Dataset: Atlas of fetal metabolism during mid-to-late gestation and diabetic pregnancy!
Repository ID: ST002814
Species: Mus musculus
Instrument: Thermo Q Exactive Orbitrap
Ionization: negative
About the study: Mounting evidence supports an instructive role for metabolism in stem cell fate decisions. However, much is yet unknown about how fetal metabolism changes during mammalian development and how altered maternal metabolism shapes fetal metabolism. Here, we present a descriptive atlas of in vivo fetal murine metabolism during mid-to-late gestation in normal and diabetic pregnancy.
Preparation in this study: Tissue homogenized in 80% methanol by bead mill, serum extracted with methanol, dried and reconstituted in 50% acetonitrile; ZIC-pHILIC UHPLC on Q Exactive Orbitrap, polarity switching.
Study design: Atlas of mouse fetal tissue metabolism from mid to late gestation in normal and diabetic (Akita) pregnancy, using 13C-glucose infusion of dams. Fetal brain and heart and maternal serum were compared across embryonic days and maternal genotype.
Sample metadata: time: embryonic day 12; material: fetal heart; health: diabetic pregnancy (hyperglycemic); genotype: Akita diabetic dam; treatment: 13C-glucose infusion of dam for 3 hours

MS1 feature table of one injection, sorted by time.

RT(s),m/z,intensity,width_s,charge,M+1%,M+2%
1194,404.8393,1.3e4,21,-,-,-
1194,466.7867,1.2e4,17,-,-,-
1194,332.8638,1.1e4,18,-,-,-
1194,296.8550,1.1e4,25,-,-,-
1194,196.9305,1.1e4,31,-,-,-
1194,192.9144,1.0e4,28,-,-,-
1198,216.9299,7.2e4,35,-,-,-
1198,282.9020,4.6e4,39,-,-,-
1198,210.9248,3.6e4,38,-,-,-
1198,304.8593,2.2e4,49,-,-,-
1198,174.9166,2.1e4,42,-,-,-
1198,250.9176,2.0e4,52,-,-,-
1198,306.0019,1.6e4,42,-,-,-
1198,409.9292,1.4e4,25,-,-,-
1198,349.9913,1.3e4,35,-,-,-
1198,388.8509,1.0e4,28,-,-,-
1198,101.9793,9.0e3,25,-,-,-
1198,178.0707,8.1e3,87,-,-,-
1198,158.9358,8.1e3,21,-,-,-
1198,146.9852,8.1e3,35,-,-,-
1201,238.8878,6.3e4,39,-,-,-
1201,344.8506,3.4e4,39,-,-,-
1201,288.8944,2.8e4,56,-,-,-
1201,327.9836,2.4e4,49,-,-,-
1201,270.8920,2.2e4,45,-,-,-
1201,287.9916,1.8e4,45,-,-,-
1201,322.8699,1.7e4,35,-,-,-
1201,348.8735,1.6e4,42,-,-,-
1201,308.8809,1.3e4,59,-,-,-
1201,316.8775,1.1e4,45,-,-,-
1201,371.9738,1.0e4,32,-,-,-
1201,240.9208,1.0e4,42,-,-,-
1201,322.8942,8.6e3,21,-,-,-
1201,205.9154,7.8e3,24,-,-,-
1201,145.0854,7.4e3,91,-,-,-
1205,310.8764,7.2e4,42,-,-,-
1205,350.8687,2.8e4,42,-,-,-
1205,240.8888,2.1e4,35,-,-,-
1205,393.9550,1.8e4,42,-,-,-
1205,410.8211,1.8e4,35,-,-,-
1205,280.8812,1.3e4,52,-,-,-
1205,388.8655,9.9e3,42,-,-,-
1205,147.0284,9.3e3,177,-,-,-
1208,416.8401,1.5e4,63,-,-,-
1208,450.8136,9.8e3,21,-,-,-
1212,182.9553,6.9e4,225,-,-,-
1212,184.9513,1.9e4,77,-,-,-
1212,316.8913,1.3e4,183,-,-,-
1212,434.8397,9.9e3,55,-,-,-
1216,96.9957,7.6e3,24,-,-,-
1216,199.1325,7.2e3,132,-,-,-
1219,400.8649,1.1e4,121,-,-,-
1219,366.8865,8.8e3,108,-,-,-
1219,292.9072,8.3e3,132,-,-,-
1219,442.8274,7.3e3,49,-,-,-
1222,182.9798,2.1e4,59,-,-,-
1222,394.8474,1.5e4,136,-,-,-
1222,342.8712,1.1e4,169,-,-,-
1222,231.9140,8.8e3,156,-,-,-
1222,372.8909,8.8e3,139,-,-,-
1222,91.0290,8.7e3,48,-,-,-
1222,382.8615,7.1e3,49,-,-,-
1226,306.9205,1.1e4,162,-,-,-
1229,352.8931,1.1e4,169,-,-,-
1233,300.9154,2.3e4,169,-,-,-
1233,312.9007,1.9e4,166,-,-,-
1233,272.9209,1.5e4,122,-,-,-
1233,312.9133,1.5e4,91,-,-,-
1233,264.9073,1.4e4,182,-,-,-
1233,182.9994,1.0e4,17,-,-,-
1233,296.8993,8.5e3,28,-,-,-
1233,244.9460,7.6e3,152,-,-,-
1236,224.9143,2.5e4,186,-,-,-
1236,296.8812,2.0e4,207,-,-,-
1236,180.9505,7.7e3,122,-,-,-
1240,182.9387,2.4e4,24,-,-,-
1240,320.8897,7.7e3,80,-,-,-
1243,188.9379,1.8e5,217,-,-,-
1243,266.9282,5.5e4,166,-,-,-
1243,158.9425,3.6e4,182,-,-,-
1243,189.9572,9.7e3,159,-,-,-
1243,120.9948,8.8e3,70,-,-,-
1243,180.0652,8.0e3,70,-,-,-
1243,248.0788,7.3e3,80,-,-,-
1247,228.9308,1.2e5,210,-,-,-
1247,140.9765,1.0e5,210,-,-,-
1247,234.9437,4.8e4,173,-,-,-
1247,234.9559,1.5e4,152,-,-,-
1247,247.9107,1.0e4,156,-,-,-
1247,258.8807,7.6e3,35,-,-,-
1247,107.0347,7.1e3,42,-,-,-
1247,187.0601,7.1e3,73,-,-,-
1250,166.0603,1.3e4,104,-,-,-
1250,182.9419,8.1e3,45,-,-,-
1250,96.9911,7.3e3,31,-,-,-
1254,182.8967,4.6e4,25,-,-,-
1254,123.9449,3.5e4,17,-,-,-
1254,300.9035,2.4e4,159,-,-,-
1254,358.8368,9.0e3,131,-,-,-
1254,190.9418,8.1e3,145,-,-,-
1254,426.8527,7.6e3,77,-,-,-
1257,298.9392,1.1e4,149,-,-,-
1257,318.8563,1.0e4,104,-,-,-
1257,247.9296,7.4e3,45,-,-,-
1261,354.0407,1.9e4,173,-,-,-
1261,94.9816,7.6e3,80,-,-,-
1264,183.0269,3.4e4,28,-,-,-
1264,258.9468,1.7e4,163,-,-,-
1264,136.9605,1.6e4,163,-,-,-
1264,133.0167,9.1e3,166,-,-,-
1264,195.9504,8.6e3,111,-,-,-
1264,132.9656,8.4e3,133,-,-,-
1264,340.8952,8.0e3,149,-,-,-
1264,138.0293,7.4e3,41,-,-,-
1264,146.9858,7.4e3,31,-,-,-
1267,200.9560,1.2e5,166,-,-,-
1267,134.9840,8.9e4,169,-,-,-
1267,118.9499,2.6e4,186,-,-,-
1267,78.9575,2.1e4,203,-,-,-
1267,87.0184,9.4e3,194,-,-,-
1267,234.9250,9.2e3,138,-,-,-
1267,256.9146,7.1e3,32,-,-,-
1271,294.9104,3.0e4,172,-,-,-
1274,194.9510,1.2e5,176,-,-,-
1274,182.9981,1.4e4,38,-,-,-
1274,206.9361,1.0e4,166,-,-,-
1274,224.9466,8.5e3,152,-,-,-
1278,276.9004,1.4e4,175,-,-,-
1278,227.9146,1.0e4,125,-,-,-
1278,178.9137,7.8e3,156,-,-,-
1278,271.9069,7.1e3,73,-,-,-
1282,166.0455,9.4e3,35,-,-,-
1282,111.0436,8.2e3,76,-,-,-
1285,184.9295,1.3e4,31,-,-,-
1285,233.1019,7.5e3,173,-,-,-
1285,96.9867,7.4e3,163,-,-,-
1288,120.9707,1.5e5,469,-,-,-
1288,366.8745,1.0e4,152,-,-,-
1292,154.9582,4.1e4,183,-,-,-
1292,182.9385,4.1e4,17,-,-,-
1292,208.9523,1.9e4,159,-,-,-
1292,469.9758,7.5e3,52,-,-,-
1295,254.9181,8.9e4,182,-,-,-
1295,260.9229,1.5e4,173,-,-,-
1295,96.9585,1.4e4,234,-,-,-
1295,156.9473,1.3e4,149,-,-,-
1295,184.9937,7.5e3,42,-,-,-
1299,196.9399,1.0e4,152,-,-,-
1299,114.9325,7.4e3,24,-,-,-
1302,251.9460,1.4e4,168,-,-,-
1302,165.9417,1.3e4,169,-,-,-
1302,280.8721,8.9e3,89,-,-,-
1302,91.0296,7.1e3,55,-,-,-
1306,178.9741,3.6e4,169,-,-,-
1306,160.9633,3.2e4,166,-,-,-
1306,176.9405,2.8e4,159,-,-,-
1306,194.9631,2.5e4,156,-,-,-
1306,258.8906,1.1e4,159,-,-,-
1306,260.9354,7.2e3,132,-,-,-
1309,182.8985,2.1e4,31,-,-,-
1309,255.9175,1.2e4,169,-,-,-
1309,198.9481,1.1e4,179,-,-,-
1309,332.8986,9.2e3,56,-,-,-
1309,218.8972,7.3e3,75,-,-,-
1313,312.9127,9.5e3,38,-,-,-
1313,166.0455,8.6e3,31,-,-,-
1316,74.9923,4.9e4,184,-,-,-
1316,192.9181,1.8e4,163,-,-,-
1316,207.0490,7.3e3,24,-,-,-
1316,234.1568,7.2e3,28,-,-,-
1320,254.9303,2.3e4,156,-,-,-
1320,192.9744,2.2e4,156,-,-,-
1320,141.9648,1.3e4,159,-,-,-
1320,179.0550,9.3e3,134,-,-,-
1320,94.9817,8.8e3,48,-,-,-
1320,154.0606,7.1e3,58,-,-,-
1320,268.9318,7.1e3,44,-,-,-
1323,172.9689,1.7e5,183,-,-,-
1323,250.9466,1.2e5,189,-,-,-
1323,237.1332,1.5e4,270,-,-,-
1323,256.9011,1.0e4,111,-,-,-
1323,274.9244,9.1e3,142,-,-,-
1323,274.9177,9.0e3,93,-,-,-
1327,288.0692,2.8e4,179,-,-,-
1327,232.9484,1.7e4,145,-,-,-
1327,138.9813,1.1e4,220,-,-,-
1327,328.8865,1.1e4,96,-,-,-
1327,238.9475,9.9e3,149,-,-,-
1330,154.9707,4.0e4,156,-,-,-
1330,152.9254,1.2e4,152,-,-,-
1330,294.9227,1.1e4,149,-,-,-
1330,292.9152,9.6e3,142,-,-,-
1330,296.8992,7.6e3,79,-,-,-
1333,388.0279,1.1e4,172,-,-,-
1333,366.0459,1.1e4,165,-,-,-
1333,306.0799,8.7e3,135,-,-,-
1333,184.9264,7.2e3,31,-,-,-
1337,268.9190,1.5e4,145,-,-,-
1337,166.0768,1.3e4,100,-,-,-
1340,243.9794,3.5e4,377,-,-,-
